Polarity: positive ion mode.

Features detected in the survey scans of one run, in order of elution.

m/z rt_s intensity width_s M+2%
103.058 153 4.5e1 3 -
338.103 154 1.6e1 6 -
746.374 154 1.7e1 4 -
201.131 155 9.1e0 5 -
344.095 155 5.3e1 3 -
348.183 155 2.3e1 5 -
219.144 155 1.8e1 4 -
195.129 155 1.1e1 4 -
130.974 156 2.1e1 6 -
115.969 157 8.8e0 7 -
295.137 157 2.8e1 3 -
111.023 157 1.5e1 4 -
169.056 158 2.4e1 3 -
373.215 158 8.1e0 4 -
157.140 159 2.1e1 4 -
233.083 159 1.3e1 3 -
155.005 160 3.0e1 14 -
613.274 160 2.2e1 2 -
423.209 160 8.1e0 4 -
158.968 161 3.6e1 3 -
128.960 161 2.3e1 11 -
202.112 162 5.2e1 3 -
158.008 162 1.2e1 4 -
422.168 163 4.0e1 4 -
102.096 163 2.7e1 9 -
114.979 163 8.7e0 5 -
173.135 164 3.6e1 2 -
201.129 164 2.9e1 4 -
158.970 165 4.3e1 5 -
308.098 166 5.3e1 4 -
171.036 166 1.2e1 6 -
114.970 166 9.1e0 6 -
243.140 166 2.6e1 4 -
158.085 166 2.1e1 5 -
113.969 167 4.2e1 8 -
331.011 167 4.0e1 3 -
242.159 167 2.3e1 3 -
275.024 167 1.8e1 4 -
158.966 167 3.7e1 5 -
111.027 167 1.6e1 6 -
143.127 167 1.2e1 3 -
177.056 167 1.0e1 4 -
130.971 168 2.8e1 11 -
346.211 169 1.4e1 3 -
115.973 169 9.0e0 4 -
259.051 170 4.6e1 5 -
159.035 170 4.5e1 3 -
132.107 171 3.1e1 4 -
132.103 172 2.7e1 4 -
189.133 172 3.5e1 3 -
143.124 172 1.0e1 2 -
235.153 174 5.8e1 3 -
158.008 174 1.0e1 8 -
288.206 174 2.7e1 3 -
363.169 175 2.8e1 4 -
135.108 176 3.5e1 3 -
102.093 176 2.1e1 8 -
342.224 176 5.3e1 4 -
319.150 176 4.8e1 3 -
318.160 177 1.2e1 2 -
113.968 178 4.5e1 5 -
201.012 178 9.1e0 4 -
158.010 179 1.5e1 2 -
155.009 180 2.5e1 6 -
113.971 181 4.3e1 11 -
111.023 182 1.4e1 5 -
111.987 183 1.0e1 3 -
128.957 184 2.8e1 9 -
113.969 184 4.6e1 15 -
155.007 184 2.5e1 10 -
103.041 185 8.4e0 3 -
102.093 186 2.1e1 8 -
127.042 186 1.4e1 2 -
185.996 186 1.4e1 2 -
307.120 186 1.4e1 3 -
302.208 187 2.4e1 2 -
516.244 187 1.2e1 4 -
201.014 188 1.3e1 7 -
886.218 189 3.4e1 4 -
146.067 192 5.1e1 3 -
326.214 192 9.1e0 7 -
420.150 193 3.7e1 3 -
209.094 193 2.6e1 5 -
353.097 193 4.6e1 4 -
407.144 193 1.2e1 4 -
373.256 193 1.2e1 3 -
158.090 193 9.2e0 3 -
145.945 194 1.1e1 3 -
267.143 194 4.9e1 3 -
302.132 194 1.9e1 3 -
237.130 195 5.5e1 3 -
787.209 195 5.0e1 4 -
115.079 195 2.7e1 2 -
111.021 196 1.9e1 5 -
946.262 197 1.7e1 4 -
641.150 197 1.5e1 4 -
155.009 198 2.1e1 5 -
513.066 199 2.0e1 3 -
111.024 199 1.7e1 5 -
145.935 199 9.1e0 9 -
169.048 200 1.3e1 4 -
158.007 200 1.2e1 10 -
155.012 200 2.7e1 4 -
186.964 200 2.1e1 7 -
227.173 201 3.1e1 2 -
102.091 201 1.5e1 5 -
263.150 201 3.3e1 4 -
581.164 202 5.8e1 5 -
145.090 202 1.5e1 4 -
111.983 202 1.0e1 3 -
130.974 203 2.3e1 8 -
114.100 203 2.1e1 2 -
743.209 203 2.7e1 6 -
389.255 203 2.4e1 4 -
114.973 203 8.1e0 3 -
568.117 204 4.9e1 3 -
341.142 204 2.9e1 3 -
551.927 204 2.9e1 3 -
115.970 204 8.1e0 7 -
391.187 205 9.1e0 4 -
169.980 205 9.1e0 5 -
186.968 206 1.8e1 3 -
142.973 207 1.2e1 4 -
303.155 207 5.2e1 4 -
112.022 208 9.2e0 4 -
102.094 208 2.4e1 10 -
185.996 209 9.1e0 3 -
107.074 209 8.1e0 4 -
474.286 210 1.4e1 4 -
374.236 210 3.7e1 2 -
182.982 210 1.0e1 6 -
612.179 211 5.2e1 3 -
158.967 211 5.1e1 20 -
113.969 211 4.8e1 35 -
339.111 212 1.8e1 4 -
113.969 212 4.8e1 35 -
158.005 213 1.1e1 5 -
117.094 213 5.9e1 2 -
186.958 213 1.4e1 5 -
541.162 213 1.3e1 3 -
162.028 214 1.6e1 3 -
201.015 215 1.3e1 3 -
147.047 215 1.1e1 6 -
614.139 216 4.5e1 4 -
724.058 216 2.3e1 3 -
1183.274 216 1.7e1 2 -
130.165 218 2.8e1 2 -
102.099 218 2.0e1 8 -
845.196 219 1.6e1 3 -
185.995 219 9.6e0 3 -
727.210 220 5.3e1 3 -
444.229 220 3.2e1 3 -
130.974 220 2.5e1 9 -
450.130 220 3.5e1 3 -
157.139 220 9.1e0 3 -
114.976 221 8.1e0 11 -
111.025 221 2.1e1 22 -
402.175 222 3.4e1 3 -
102.094 222 1.9e1 7 -
229.160 223 1.6e1 2 -
186.964 223 1.6e1 6 -
158.969 223 4.5e1 20 -
110.022 223 1.0e1 7 -
128.958 225 3.1e1 10 -
339.061 227 1.2e1 5 -
393.079 227 9.2e0 3 -
102.098 227 1.8e1 6 -
681.085 228 4.2e1 5 -
724.072 228 2.6e1 3 -
461.118 228 2.1e1 4 -
924.655 228 1.1e1 4 -
680.081 228 5.5e1 5 -
603.140 228 5.1e1 4 -
581.391 228 3.9e1 4 -
1193.288 228 2.4e1 4 -
1184.281 228 1.4e1 3 -
614.147 229 5.4e1 4 -
177.063 229 2.4e1 4 -
728.225 230 3.6e1 3 -
388.263 230 2.0e1 3 -
629.139 230 1.9e1 5 -
989.304 230 1.0e1 4 -
406.173 231 4.8e1 8 -
1216.243 231 3.3e1 4 -
338.560 231 2.8e1 7 -
128.958 231 2.0e1 3 -
604.132 231 2.0e1 5 -
636.093 231 1.4e1 4 -
635.075 231 5.2e1 6 -
597.147 231 4.7e1 3 -
583.807 231 2.9e1 4 -
318.038 231 2.4e1 6 -
619.109 232 3.5e1 3 -
1727.470 232 3.2e1 2 -
600.631 232 2.0e1 3 -
1184.248 233 1.5e1 3 -
618.083 233 2.9e1 3 -
757.209 235 3.5e1 5 -
1245.295 235 1.2e1 3 -
649.131 235 3.5e1 3 -
